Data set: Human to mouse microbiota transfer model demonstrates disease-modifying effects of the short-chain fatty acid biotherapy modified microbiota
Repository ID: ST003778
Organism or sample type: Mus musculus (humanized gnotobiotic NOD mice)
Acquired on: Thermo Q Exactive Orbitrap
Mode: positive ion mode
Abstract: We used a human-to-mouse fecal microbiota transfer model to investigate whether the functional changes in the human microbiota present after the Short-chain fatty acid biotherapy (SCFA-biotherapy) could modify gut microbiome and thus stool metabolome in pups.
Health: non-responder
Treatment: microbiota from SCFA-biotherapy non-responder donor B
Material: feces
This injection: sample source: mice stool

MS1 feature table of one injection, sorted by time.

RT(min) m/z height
10.96 384.1874 1.2e6
10.98 295.1655 3.4e6
10.98 215.1029 3.3e6
10.98 225.1125 2.6e6
10.98 142.0502 1.5e6
10.98 322.1404 1.5e6
10.98 241.1067 1.5e6
10.98 241.1552 1.4e6
10.98 307.1026 1.4e6
10.98 205.1189 1.4e6
10.98 259.1135 1.3e6
10.99 565.1560 3.6e6
10.99 237.1350 2.3e6
10.99 368.1718 1.9e6
10.99 294.0974 1.5e6
10.99 422.1653 1.4e6
10.99 467.2517 1.3e6
10.99 347.1818 1.3e6
11.01 196.0976 5.3e6
11.01 260.1496 4.9e6
11.01 305.1500 2.9e6
11.01 148.0608 2.5e6
11.01 424.1821 1.9e6
11.01 340.1238 1.5e6
11.02 272.1248 3.5e6
11.02 196.0611 3.5e6
11.02 304.1388 2.8e6
11.04 297.1811 3.9e6
11.04 213.0872 3.3e6
11.04 86.0966 3.2e6
11.04 178.0715 2.9e6
11.04 359.1442 2.5e6
11.04 400.1799 2.5e6
11.04 413.2413 1.4e6
11.04 456.2107 1.4e6
11.04 255.1455 1.4e6
11.04 162.0959 1.2e6
11.05 210.0767 6.2e6
11.05 326.1448 4.6e6
11.05 228.0984 3.9e6
11.05 289.1126 3.8e6
11.05 421.1588 2.2e6
11.05 514.2510 1.3e6
11.05 156.0772 1.3e6
11.05 92.1104 1.2e6
11.07 243.1231 5.0e6
11.07 375.1926 4.9e6
11.07 265.1051 3.5e6
11.07 397.1614 2.0e6
11.07 284.1347 1.7e6
11.07 129.0661 1.6e6
11.07 335.1452 1.5e6
11.07 242.1391 1.5e6
11.07 223.0954 1.2e6
11.10 332.1509 3.9e6
11.10 239.1029 2.5e6
11.10 147.0767 2.0e6
11.10 237.0962 1.7e6
11.10 227.0532 1.6e6
11.10 415.1713 1.4e6
11.11 187.0719 2.9e6
11.13 176.0922 5.8e6
11.13 341.1335 2.2e6
11.13 227.1140 1.4e6
11.14 334.0925 3.8e6
11.14 183.0747 2.4e6
11.14 371.1822 2.2e6
11.14 278.1500 2.1e6
11.14 236.0671 1.9e6
11.14 209.0926 1.8e6
11.14 382.1979 1.8e6
11.14 394.1692 1.5e6
11.14 396.1290 1.4e6
11.14 238.0825 1.2e6
11.14 906.4932 1.2e6
11.16 176.1287 3.1e6
11.16 245.1864 1.8e6
11.16 292.1655 1.8e6
11.16 417.2012 1.7e6
11.16 439.2560 1.3e6
11.16 288.1235 1.3e6
11.16 387.1867 1.3e6
11.16 275.1603 1.2e6
11.16 214.0822 1.2e6
11.17 285.1442 1.9e6
11.19 368.1543 1.7e6
11.19 190.0716 1.5e6
11.20 412.1461 3.6e6
11.20 282.1086 2.3e6
11.20 353.1340 1.8e6
11.20 333.1039 1.4e6
11.22 374.1578 5.5e6
11.22 204.0331 4.6e6
11.22 289.0921 4.3e6
11.22 328.1012 1.4e6
11.22 203.1395 1.4e6
11.22 140.0539 1.2e6
11.23 265.1552 4.0e6
11.23 231.0863 1.9e6
11.23 298.1143 1.8e6
